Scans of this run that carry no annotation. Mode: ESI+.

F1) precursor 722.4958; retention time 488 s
439.1998[3]
495.2640[18]
496.2671[7]
551.3270[22]
552.3291[7]
607.3914[20]
608.3928[7]
663.4530[13]
664.4612[5]
685.4375[100]
686.4432[25]

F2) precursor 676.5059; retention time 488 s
364.3126[100]
365.3166[29]
400.2911[30]
401.2933[8]
402.2884[10]
495.2644[8]
551.3260[11]
607.3871[8]
640.5275[51]
641.5294[26]
642.5364[8]
673.5323[7]
674.5635[5]
676.5070[14]

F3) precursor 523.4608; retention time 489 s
96.0386[5]
105.0408[2]
152.1080[6]
153.1105[4]
185.0857[2]
200.1126[8]
232.1059[8]
237.0915[2]
241.1550[5]
255.1702[3]
520.4734[5]
521.3060[2]
521.4570[23]
523.4610[100]

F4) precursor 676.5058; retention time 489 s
364.3137[100]
365.3173[28]
400.2917[28]
401.2952[7]
402.2900[8]
551.3224[4]
640.5275[53]
641.5320[23]
642.5283[5]
673.5315[5]
673.5787[6]
674.5355[4]
674.6022[4]
676.5087[9]

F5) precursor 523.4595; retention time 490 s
96.0389[4]
105.0426[5]
123.0169[2]
152.1085[8]
185.0874[5]
200.1152[6]
232.1030[9]
241.1554[5]
255.1697[5]
351.1678[3]
520.4828[3]
521.2632[2]
521.4556[26]
523.4601[100]

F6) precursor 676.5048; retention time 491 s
364.3129[100]
365.3169[25]
400.2918[22]
401.2957[7]
402.2906[5]
640.5289[52]
641.5313[22]
642.5366[4]
673.5044[4]
674.5975[4]
676.5052[8]

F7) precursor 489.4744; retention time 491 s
105.0412[2]
110.0555[7]
151.1010[11]
152.1040[2]
166.1248[12]
198.1171[11]
199.1228[2]
207.1686[7]
221.1843[4]
486.4729[3]
487.3271[5]
487.3579[8]
487.4976[8]
489.4745[100]

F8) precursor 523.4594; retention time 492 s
96.0387[7]
105.0420[6]
152.1066[5]
200.1143[5]
232.1035[6]
237.0945[3]
255.1744[3]
256.1736[2]
293.1284[2]
520.4803[3]
521.2692[3]
521.3297[2]
521.4792[23]
523.4603[100]

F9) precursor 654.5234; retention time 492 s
356.3126[7]
364.3127[100]
365.3161[34]
400.2909[63]
401.2943[19]
402.2879[15]
586.5240[16]
614.5127[8]
615.5186[7]
622.4977[11]
624.5001[7]
651.4907[17]
652.4990[15]
654.5247[18]

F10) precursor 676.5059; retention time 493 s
364.3133[100]
365.3170[28]
366.3219[3]
400.2893[11]
640.5284[47]
641.5321[24]
642.5353[4]
673.5156[3]
673.5991[3]
676.5094[5]

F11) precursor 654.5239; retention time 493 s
350.2974[7]
364.3138[100]
365.3184[30]
400.2912[59]
401.2930[15]
402.2895[27]
586.5204[12]
587.5248[8]
615.5183[7]
622.4983[9]
651.4939[23]
652.4985[9]
652.5576[11]
654.5243[23]

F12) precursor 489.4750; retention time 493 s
110.0575[4]
151.1010[9]
166.1243[14]
167.1275[2]
198.1171[17]
207.1676[13]
221.1856[2]
222.1911[3]
419.3959[4]
487.2309[2]
487.3010[2]
487.3600[7]
487.4943[9]
489.4755[100]

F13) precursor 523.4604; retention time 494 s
96.0392[10]
105.0405[6]
123.0156[2]
152.1087[7]
177.0735[2]
185.0921[3]
200.1153[5]
232.1056[7]
241.1561[4]
255.1696[3]
350.7148[2]
520.4800[3]
521.4793[28]
523.4596[100]

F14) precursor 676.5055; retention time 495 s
364.3136[100]
365.3166[25]
366.3185[3]
640.5278[57]
641.5302[23]
642.5357[4]
673.5069[3]
673.5991[3]
676.5097[4]

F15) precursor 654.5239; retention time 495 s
319.2501[9]
364.3138[100]
365.3173[24]
400.2912[44]
401.2950[15]
402.2888[18]
586.5150[12]
615.5166[6]
622.4966[7]
623.5020[5]
651.5013[18]
652.5026[12]
652.5559[6]
654.5230[13]

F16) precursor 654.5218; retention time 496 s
105.0407[11]
283.2498[11]
319.2518[13]
364.3132[100]
365.3164[27]
400.2917[65]
401.2975[17]
402.2893[18]
586.5181[21]
622.4963[13]
651.5074[13]
651.5591[11]
652.5111[11]
654.5260[25]

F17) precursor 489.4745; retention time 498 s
110.0557[7]
151.1009[6]
152.1010[3]
166.1243[11]
198.1182[15]
207.1691[9]
208.1702[2]
221.1841[2]
419.3912[4]
420.3918[2]
487.3622[8]
487.4098[2]
487.4955[8]
489.4745[100]

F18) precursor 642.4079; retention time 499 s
283.2495[7]
568.4567[5]
604.4303[100]
605.4365[40]
606.4305[41]
607.4330[17]
608.4327[6]
639.5328[4]
640.4093[46]
640.5023[11]
640.5778[4]
640.6344[4]
642.4060[35]

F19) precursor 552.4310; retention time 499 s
107.0574[14]
119.0585[15]
121.0743[14]
133.0770[19]
145.0784[21]
147.0930[17]
157.0790[23]
177.1443[14]
205.1410[43]
336.2354[19]
459.3582[37]
472.3658[20]
473.3696[14]
550.6271[100]

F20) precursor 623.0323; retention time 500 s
289.9319[8]
299.1853[43]
331.9429[9]
351.9520[10]
393.9644[18]
413.9714[12]
415.9651[11]
455.9827[17]
475.9895[17]
477.9867[33]
540.0042[91]
541.0073[9]
558.0139[27]
623.0306[100]

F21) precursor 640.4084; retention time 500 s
283.2516[7]
311.2855[3]
568.4452[5]
604.4305[100]
605.4338[36]
606.4307[43]
607.4332[10]
638.3945[3]
638.5134[6]
640.4093[42]

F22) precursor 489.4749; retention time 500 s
110.0566[6]
151.1004[8]
166.1235[8]
198.1168[14]
207.1682[7]
209.0588[2]
221.1840[2]
419.3987[2]
429.3085[1]
486.4083[2]
486.4874[1]
487.3569[6]
487.4973[8]
489.4751[100]

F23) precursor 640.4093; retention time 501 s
283.2507[8]
604.4315[100]
605.4359[41]
606.4288[33]
607.4319[8]
637.5283[3]
638.5298[5]
640.4066[45]

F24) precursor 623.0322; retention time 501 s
299.1854[37]
331.9460[9]
351.9506[5]
393.9645[17]
413.9728[15]
415.9660[8]
455.9821[15]
475.9905[19]
477.9855[34]
540.0038[80]
541.0059[9]
558.0135[28]
620.5466[10]
623.0331[100]

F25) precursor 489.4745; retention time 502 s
110.0555[6]
123.0154[2]
151.1017[8]
152.1090[3]
166.1254[18]
167.1268[2]
198.1181[10]
199.1218[2]
207.1706[4]
419.3919[2]
487.3159[3]
487.3572[6]
487.4977[13]
489.4756[100]

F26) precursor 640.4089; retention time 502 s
283.2499[6]
604.4307[100]
605.4348[42]
606.4311[37]
607.4333[11]
638.5276[4]
640.4084[34]

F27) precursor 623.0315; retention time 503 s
299.1830[14]
331.9449[13]
353.9469[7]
393.9644[21]
413.9712[13]
415.9669[11]
455.9827[17]
475.9897[21]
477.9846[31]
540.0038[87]
541.0068[10]
558.0157[31]
620.5445[8]
623.0322[100]

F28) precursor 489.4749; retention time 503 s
110.0567[7]
151.1013[9]
166.1232[8]
167.1280[5]
197.0614[4]
198.1181[12]
199.1218[2]
207.1679[8]
221.1864[2]
486.3946[3]
486.4972[3]
487.3388[5]
487.5038[8]
489.4751[100]

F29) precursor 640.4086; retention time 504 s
255.2182[3]
283.2505[5]
568.4523[4]
604.4311[100]
605.4362[42]
606.4307[37]
607.4308[12]
637.5338[4]
638.5311[5]
640.4088[37]

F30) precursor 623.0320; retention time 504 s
299.1815[6]
331.9438[9]
351.9507[7]
393.9620[17]
413.9695[10]
415.9674[10]
455.9854[14]
475.9884[13]
477.9863[28]
540.0040[80]
541.0096[12]
558.0139[28]
620.5474[7]
623.0314[100]

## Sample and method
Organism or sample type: Moorena bouillonii
Instrument: impact HD
Sample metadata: shrimp association: shrimp; extract: dichloromethane-methanol (2:1); material: cyanobacterial biomass; latitude and longitude as deposited: 13.60 N, 144.84 E; setting: Guam
Project: Moorena bouillonii extracts
Repository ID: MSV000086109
